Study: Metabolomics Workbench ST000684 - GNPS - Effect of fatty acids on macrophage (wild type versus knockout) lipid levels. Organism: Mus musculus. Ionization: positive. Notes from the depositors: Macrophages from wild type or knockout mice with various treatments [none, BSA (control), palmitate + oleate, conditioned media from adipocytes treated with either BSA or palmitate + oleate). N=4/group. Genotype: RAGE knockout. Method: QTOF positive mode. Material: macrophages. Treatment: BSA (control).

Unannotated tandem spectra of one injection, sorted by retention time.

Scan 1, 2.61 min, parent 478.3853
(59.0608 2%)
(88.1126 49%)
(149.0197 3%)
(165.1031 2%)
(167.9927 2%)
(313.2813 2%)
(324.3316 2%)
(371.0960 4%)
(392.2586 2%)
(395.1852 2%)
(397.2935 12%)
(418.1998 2%)
(418.2563 2%)
(418.2678 2%)
(419.2672 4%)
(419.3105 2%)
(437.2706 6%)
(437.2969 29%)
(437.3171 16%)
(443.2304 2%)
(443.2777 3%)
(443.3117 5%)
(460.2145 2%)
(460.3271 5%)
(461.3295 3%)
(461.3658 2%)
(478.3866 100%)

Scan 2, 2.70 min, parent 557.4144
(59.0650 2%)
(89.0569 1%)
(89.0626 1%)
(99.1203 1%)
(117.0904 1%)
(133.0842 8%)
(177.1050 3%)
(199.1257 2%)
(221.1331 4%)
(222.1510 1%)
(265.1664 2%)
(279.1287 2%)
(279.1747 1%)
(279.2771 3%)
(301.1361 1%)
(353.2249 3%)
(371.2302 1%)
(372.2281 4%)
(428.2713 3%)
(497.2959 2%)
(504.4124 2%)
(522.3798 1%)
(548.3536 1%)
(548.8960 15%)
(548.9265 1%)
(549.4020 2%)
(549.4147 7%)
(557.4173 100%)

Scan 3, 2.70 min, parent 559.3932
(59.0635 14%)
(113.0586 1%)
(281.1379 2%)
(281.1674 1%)
(281.2207 4%)
(301.1380 4%)
(412.3198 3%)
(463.3157 2%)
(524.4189 3%)
(525.9198 2%)
(559.3943 100%)

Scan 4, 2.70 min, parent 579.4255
(301.1402 100%)
(570.9121 9%)
(579.4252 33%)

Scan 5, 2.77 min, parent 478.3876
(88.1122 55%)
(167.9937 6%)
(397.3006 6%)
(405.3544 3%)
(418.3395 4%)
(419.2594 9%)
(425.3780 4%)
(437.3025 100%)
(443.2789 5%)
(443.3406 3%)
(460.2396 4%)
(461.2727 10%)

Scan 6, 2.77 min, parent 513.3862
(59.0621 20%)
(85.0966 6%)
(89.0580 18%)
(97.0936 6%)
(133.0860 27%)
(134.0887 6%)
(177.1086 30%)
(240.2376 23%)
(269.2856 7%)
(309.1875 13%)
(327.1947 15%)
(327.2150 17%)
(328.1999 7%)
(328.2127 10%)
(357.3233 7%)
(377.2795 11%)
(379.1643 11%)
(384.2322 9%)
(453.2047 17%)
(453.3053 21%)
(453.3242 6%)
(495.2892 8%)
(495.3331 8%)
(495.3928 8%)
(496.3954 8%)
(503.2950 14%)
(504.8756 100%)
(505.3761 25%)

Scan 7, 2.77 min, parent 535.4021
(59.0622 2%)
(85.1032 1%)
(89.0619 3%)
(133.0849 6%)
(155.1848 1%)
(177.1111 3%)
(221.1394 3%)
(239.1498 1%)
(309.1937 1%)
(313.3001 2%)
(313.3135 4%)
(353.2204 3%)
(357.3372 1%)
(363.1755 4%)
(406.2563 6%)
(414.7603 1%)
(419.2311 2%)
(440.1419 1%)
(475.1853 1%)
(475.2761 1%)
(475.3017 7%)
(518.3738 3%)
(518.8817 2%)
(526.8854 27%)
(527.3796 6%)
(527.4058 2%)
(533.6965 1%)
(535.3994 100%)

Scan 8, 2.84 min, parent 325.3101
(88.1100 69%)
(95.0903 13%)
(121.1033 12%)
(123.1199 22%)
(125.1003 9%)
(127.0822 15%)
(149.0250 57%)
(150.0244 50%)
(180.1726 11%)
(181.0575 15%)
(181.0727 7%)
(191.1732 7%)
(196.1385 19%)
(206.0953 27%)
(208.1778 23%)
(223.0742 12%)
(238.1529 12%)
(242.1962 8%)
(280.1525 40%)
(280.1632 41%)
(283.1829 54%)
(289.1862 9%)
(293.2447 58%)
(307.2624 9%)
(307.2964 14%)
(308.1834 9%)
(308.2666 28%)
(325.3116 100%)

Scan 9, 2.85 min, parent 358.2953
(87.0444 8%)
(152.0639 1%)
(212.2347 2%)
(229.0424 1%)
(256.2617 1%)
(256.9647 3%)
(272.2531 1%)
(273.2555 1%)
(298.2750 14%)
(309.2614 1%)
(309.2780 1%)
(340.2912 1%)
(340.3568 2%)
(341.0913 11%)
(341.2308 1%)
(341.3081 2%)
(358.2946 100%)

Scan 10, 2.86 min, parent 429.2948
(59.0615 3%)
(59.0679 1%)
(88.1098 1%)
(89.1122 1%)
(102.1296 1%)
(142.0864 1%)
(239.1308 1%)
(309.2113 1%)
(346.1618 2%)
(380.3168 10%)
(383.3271 6%)
(384.3246 1%)
(394.3312 4%)
(411.2913 3%)
(412.3138 1%)
(412.3469 7%)
(429.2991 100%)

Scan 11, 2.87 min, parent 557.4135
(59.0625 35%)
(89.0597 22%)
(133.0806 14%)
(133.0896 5%)
(177.1119 32%)
(239.1537 19%)
(251.0934 25%)
(301.1377 28%)
(371.2196 31%)
(371.2278 35%)
(372.2259 100%)
(374.0996 15%)
(540.3333 37%)
(540.4102 28%)
(540.4507 28%)
(548.8806 19%)
(548.9038 19%)

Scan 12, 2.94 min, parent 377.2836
(59.0615 2%)
(123.1182 2%)
(149.0222 3%)
(171.0787 7%)
(173.0949 21%)
(181.1016 2%)
(197.0961 2%)
(199.1128 2%)
(211.1139 2%)
(213.1264 5%)
(214.9522 2%)
(217.0491 4%)
(221.1311 2%)
(225.1247 6%)
(227.1412 2%)
(237.1300 3%)
(249.1324 3%)
(253.1573 2%)
(256.9636 31%)
(261.0412 6%)
(265.1595 3%)
(267.1709 2%)
(293.1896 4%)
(317.0162 3%)
(342.3073 5%)
(360.3170 3%)
(362.2603 2%)
(377.2852 100%)

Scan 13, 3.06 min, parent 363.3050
(57.0715 1%)
(95.0842 1%)
(109.1011 1%)
(135.1163 1%)
(141.0682 1%)
(142.0768 2%)
(144.0911 1%)
(149.0204 3%)
(149.1303 1%)
(157.1002 12%)
(159.1149 7%)
(171.1149 1%)
(183.1162 1%)
(197.1271 1%)
(242.9499 1%)
(247.1352 1%)
(251.0430 2%)
(254.2536 3%)
(272.2675 1%)
(284.2702 1%)
(327.2868 1%)
(328.2921 20%)
(346.3030 12%)
(363.3036 100%)

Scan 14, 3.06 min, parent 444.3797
(59.0615 36%)
(88.1112 2%)
(139.1070 1%)
(185.1156 8%)
(203.1250 1%)
(231.2056 1%)
(267.2692 2%)
(309.2061 3%)
(310.2139 10%)
(315.2478 1%)
(363.2878 3%)
(363.3157 2%)
(377.2965 2%)
(377.3437 2%)
(385.2939 2%)
(395.3060 3%)
(395.3302 1%)
(399.2541 1%)
(399.3186 1%)
(409.3488 1%)
(409.3687 3%)
(426.3799 2%)
(427.2298 1%)
(427.3296 2%)
(427.3746 17%)
(444.3807 100%)

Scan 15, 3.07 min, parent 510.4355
(89.0590 2%)
(133.0838 6%)
(177.1053 3%)
(184.0766 3%)
(279.1692 2%)
(283.1785 7%)
(299.2897 2%)
(343.3271 2%)
(367.2831 3%)
(397.3143 2%)
(409.2654 7%)
(450.2592 2%)
(450.2756 2%)
(469.3162 2%)
(475.3965 2%)
(493.3413 2%)
(493.4131 50%)
(510.4364 100%)

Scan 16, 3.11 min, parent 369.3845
(324.3253 76%)
(369.3836 100%)

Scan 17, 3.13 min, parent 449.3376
(59.0618 23%)
(104.9920 5%)
(307.2437 2%)
(315.2252 5%)
(367.2812 64%)
(389.2612 23%)
(449.3381 100%)

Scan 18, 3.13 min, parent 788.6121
(133.0851 1%)
(184.0714 3%)
(309.2087 4%)
(310.2116 2%)
(313.2757 1%)
(313.3157 1%)
(383.2557 1%)
(384.2610 1%)
(401.2620 1%)
(402.2507 1%)
(443.2655 11%)
(444.2704 12%)
(444.3164 1%)
(504.2112 1%)
(603.5031 1%)
(603.5347 7%)
(611.4630 2%)
(629.4739 4%)
(636.4973 2%)
(647.4810 1%)
(654.4998 1%)
(668.5203 1%)
(728.5468 11%)
(752.4739 2%)
(770.5013 9%)
(771.5766 8%)
(771.6302 1%)
(788.6049 100%)

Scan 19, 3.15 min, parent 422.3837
(59.0606 3%)
(89.0593 6%)
(133.0854 7%)
(195.1250 12%)
(323.2291 10%)
(387.3283 10%)
(405.2752 5%)
(405.3587 100%)
(422.3789 57%)

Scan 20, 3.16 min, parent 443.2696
(123.1151 4%)
(256.2624 8%)
(309.2091 35%)
(322.3155 4%)
(323.2259 100%)
(383.2486 21%)
(425.3723 29%)
(443.2686 41%)

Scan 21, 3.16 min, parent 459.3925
(59.0618 21%)
(230.1395 4%)
(273.1769 4%)
(295.1475 2%)
(301.1362 13%)
(325.1918 4%)
(376.1705 1%)
(381.3221 5%)
(386.3229 1%)
(399.2106 3%)
(399.2384 7%)
(399.3239 12%)
(423.3680 1%)
(424.3662 3%)
(424.3822 7%)
(441.3634 7%)
(442.3009 4%)
(442.3351 7%)
(459.3922 100%)

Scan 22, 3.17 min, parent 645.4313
(301.1401 100%)
(367.2848 12%)
(585.3876 4%)

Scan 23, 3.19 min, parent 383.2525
(301.1405 6%)
(323.2267 100%)
(383.2547 65%)

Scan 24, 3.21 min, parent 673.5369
(329.2437 100%)
(367.2821 18%)
(389.2644 6%)
(613.5076 5%)
(673.5352 71%)

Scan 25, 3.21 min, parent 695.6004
(351.3085 100%)
(580.5348 11%)
(695.5980 42%)

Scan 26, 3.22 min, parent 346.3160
(57.0723 4%)
(71.0875 3%)
(81.0685 3%)
(85.1015 3%)
(95.0886 4%)
(96.0893 5%)
(98.9835 12%)
(174.9891 10%)
(176.9859 4%)
(185.1568 4%)
(250.9989 3%)
(253.0012 5%)
(253.2522 8%)
(254.2554 22%)
(272.2643 9%)
(286.1591 5%)
(311.2952 11%)
(327.2686 3%)
(328.2932 100%)
(329.0024 19%)
(329.2681 4%)

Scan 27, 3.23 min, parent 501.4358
(59.0626 16%)
(111.0937 4%)
(223.1119 2%)
(309.2160 6%)
(309.2358 2%)
(313.2135 5%)
(323.2255 57%)
(339.2116 2%)
(340.2040 4%)
(381.1858 32%)
(381.2128 3%)
(381.2473 4%)
(381.2583 7%)
(381.3024 4%)
(383.2465 10%)
(434.3589 2%)
(441.1990 7%)
(441.2287 7%)
(441.2783 5%)
(441.2975 3%)
(441.3258 24%)
(443.2619 2%)
(443.2849 2%)
(465.2646 2%)
(466.4374 2%)
(483.3643 3%)
(484.4038 4%)
(501.4341 100%)

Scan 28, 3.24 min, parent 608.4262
(124.9994 1%)
(149.0231 2%)
(184.0720 23%)
(205.0808 2%)
(205.0925 1%)
(239.0673 1%)
(279.1598 2%)
(301.1386 11%)
(302.1432 8%)
(313.1427 8%)
(323.2266 9%)
(324.2307 8%)
(329.2414 6%)
(330.1694 3%)
(330.2450 5%)
(590.4501 1%)
(606.5386 1%)
(608.4297 100%)

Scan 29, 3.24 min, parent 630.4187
(146.9811 2%)
(213.1121 3%)
(227.1342 3%)
(239.1237 3%)
(286.1959 2%)
(335.2146 1%)
(343.1770 2%)
(357.1828 1%)
(392.2820 2%)
(392.3029 2%)
(425.3289 3%)
(425.3583 8%)
(441.3213 2%)
(447.3252 1%)
(447.3512 7%)
(453.3679 1%)
(455.3284 2%)
(455.3557 1%)
(467.3564 3%)
(467.3812 2%)
(483.3498 2%)
(483.3938 3%)
(489.4015 2%)
(571.3381 11%)
(595.4189 8%)
(613.4808 2%)
(628.4301 1%)
(630.4178 100%)

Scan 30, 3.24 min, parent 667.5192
(309.2100 15%)
(323.2252 53%)
(323.3078 6%)
(383.2458 4%)
(552.5076 9%)
(607.3793 2%)
(607.4962 45%)
(609.4245 3%)
(667.5172 100%)
